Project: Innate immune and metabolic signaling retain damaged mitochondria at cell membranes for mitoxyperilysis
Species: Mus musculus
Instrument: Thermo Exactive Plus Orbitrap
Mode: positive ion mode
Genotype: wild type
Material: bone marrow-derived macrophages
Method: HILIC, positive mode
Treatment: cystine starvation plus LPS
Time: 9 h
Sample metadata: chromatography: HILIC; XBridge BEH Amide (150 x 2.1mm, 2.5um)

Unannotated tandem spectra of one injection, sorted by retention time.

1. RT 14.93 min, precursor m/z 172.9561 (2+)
86.0963 241
90.9031 456
108.9137 102
126.9242 23
131.9297 513
132.1018 38
149.9403 999
167.9508 67

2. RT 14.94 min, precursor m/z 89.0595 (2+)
55.9346 68
65.9923 23
71.9402 26
72.0443 26
72.9370 367
74.9975 125
75.4960 135
77.9987 94
84.0029 83
84.5013 107
86.5055 71
87.0040 999
89.0596 354
90.9476 406
96.0092 140
99.9479 107
108.9582 247

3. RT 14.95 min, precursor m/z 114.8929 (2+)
55.0316 5
72.0807 6
72.9370 8
73.9375 6
94.7664 5
96.8327 5
114.8929 999
128.0864 5
133.7431 5

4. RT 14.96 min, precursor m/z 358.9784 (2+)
55.9900 231
56.9740 49
91.9663 999
93.9633 210

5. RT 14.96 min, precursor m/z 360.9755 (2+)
55.9900 340
56.9740 73
57.9880 74
91.9663 999
93.9633 489
127.0324 49
129.0180 470
139.0023 22
157.0130 41
185.0808 61
225.0892 116
258.0688 224

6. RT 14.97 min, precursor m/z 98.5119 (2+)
57.0449 64
72.9370 65
74.9975 38
75.4960 25
77.9987 97
86.5055 23
87.0039 999
87.5057 22
90.9476 104
96.0091 173
108.9582 71
113.9636 523
131.9741 262

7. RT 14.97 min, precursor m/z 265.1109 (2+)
81.0446 32
86.0963 334
112.8956 595
114.8929 805
116.8908 137
122.0711 999
144.0476 233
223.9978 93
242.0082 117

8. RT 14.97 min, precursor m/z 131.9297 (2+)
86.0963 999
90.9031 137
131.9296 22

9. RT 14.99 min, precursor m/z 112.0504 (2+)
69.0447 34
70.9417 6
70.9578 5
89.0019 27
94.0398 11
95.0239 96
98.0071 17
112.0504 999
117.9594 8

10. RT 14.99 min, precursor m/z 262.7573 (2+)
86.0963 35
112.8956 999
114.8929 538

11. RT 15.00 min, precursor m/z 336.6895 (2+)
112.8956 999
114.8929 362

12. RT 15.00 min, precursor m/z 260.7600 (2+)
112.8956 999

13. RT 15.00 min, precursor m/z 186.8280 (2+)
88.0215 71
112.8956 999

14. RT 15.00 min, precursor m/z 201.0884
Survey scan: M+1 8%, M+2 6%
65.0010 32
74.9503 35
85.0434 38
96.9951 44
114.0549 56
118.9673 999
133.9907 505
136.9540 58
154.9648 205
159.0551 34
159.9700 253
177.9804 956

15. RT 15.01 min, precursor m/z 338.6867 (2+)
112.8956 999
114.8929 966
116.8908 86

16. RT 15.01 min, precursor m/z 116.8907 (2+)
57.9350 6
72.0443 27
116.8908 999

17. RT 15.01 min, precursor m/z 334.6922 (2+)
112.8955 999

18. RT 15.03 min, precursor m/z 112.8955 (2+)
69.0630 5
70.0651 8
76.2934 5
96.0806 6
108.7191 6
112.8956 999
118.8145 5
124.1255 6
131.5675 5
134.4661 5

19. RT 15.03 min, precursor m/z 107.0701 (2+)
55.0206 22
63.0442 49
63.9320 23
71.0684 59
71.4816 25
72.3621 25
79.0541 165
79.2864 24
88.2493 32
89.0596 999
89.0789 153
102.5052 29
115.4060 25
118.0195 27

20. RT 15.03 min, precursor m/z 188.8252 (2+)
69.0335 75
112.8956 999
114.8929 955
147.0632 44
165.0212 128

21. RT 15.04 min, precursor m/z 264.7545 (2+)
86.0963 236
112.8956 627
114.8929 999
116.8908 153
122.0711 170
144.0477 40
223.9979 75
242.0083 67

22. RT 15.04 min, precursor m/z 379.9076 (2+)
112.8956 999
114.8928 223

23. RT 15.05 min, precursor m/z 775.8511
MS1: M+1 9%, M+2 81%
112.8953 45
186.8281 335
188.8254 293
190.8228 49
239.8310 740
241.8282 999
243.8255 318
245.8227 22
292.8341 50
294.8312 106
296.8284 51

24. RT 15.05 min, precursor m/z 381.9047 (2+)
112.8956 999
114.8930 542
116.8908 32

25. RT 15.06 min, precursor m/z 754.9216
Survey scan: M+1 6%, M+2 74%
112.8956 908
114.8929 345
129.9222 800
130.9062 158
131.9195 295
132.9035 71
218.9018 782
220.8990 999
222.8962 269
271.9048 45
273.9018 102
275.8990 47
326.9044 21
379.9083 32
381.9048 26

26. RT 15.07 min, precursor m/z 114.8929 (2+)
56.9936 6
57.0603 6
59.1273 6
60.6947 7
62.2135 6
62.6762 7
65.3836 7
65.6014 7
66.4008 6
72.9370 10
73.7416 7
73.9374 11
78.2682 7
105.2167 7
111.0424 7
114.8928 999
118.5545 7
119.8233 7
131.0616 7

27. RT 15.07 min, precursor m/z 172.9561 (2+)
86.0963 142
90.9031 447
108.9137 100
126.9242 23
131.9296 531
149.9402 999
167.9508 72

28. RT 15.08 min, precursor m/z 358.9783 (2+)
55.9900 290
56.9740 52
57.9880 24
86.0963 73
91.9663 999
93.9633 201

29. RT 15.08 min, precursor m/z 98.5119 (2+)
53.0388 37
57.0449 78
72.9371 95
75.4959 40
77.9987 89
87.0040 999
90.9476 111
96.0092 153
108.9582 56
113.9636 503
131.9741 247

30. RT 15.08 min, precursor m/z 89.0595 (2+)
55.9346 69
72.0443 64
72.9371 352
74.9976 206
75.4960 229
77.9987 131
84.0029 60
84.5012 49
86.5056 45
87.0040 999
89.0596 361
90.9476 353
96.0092 163
99.9479 66
108.9582 252
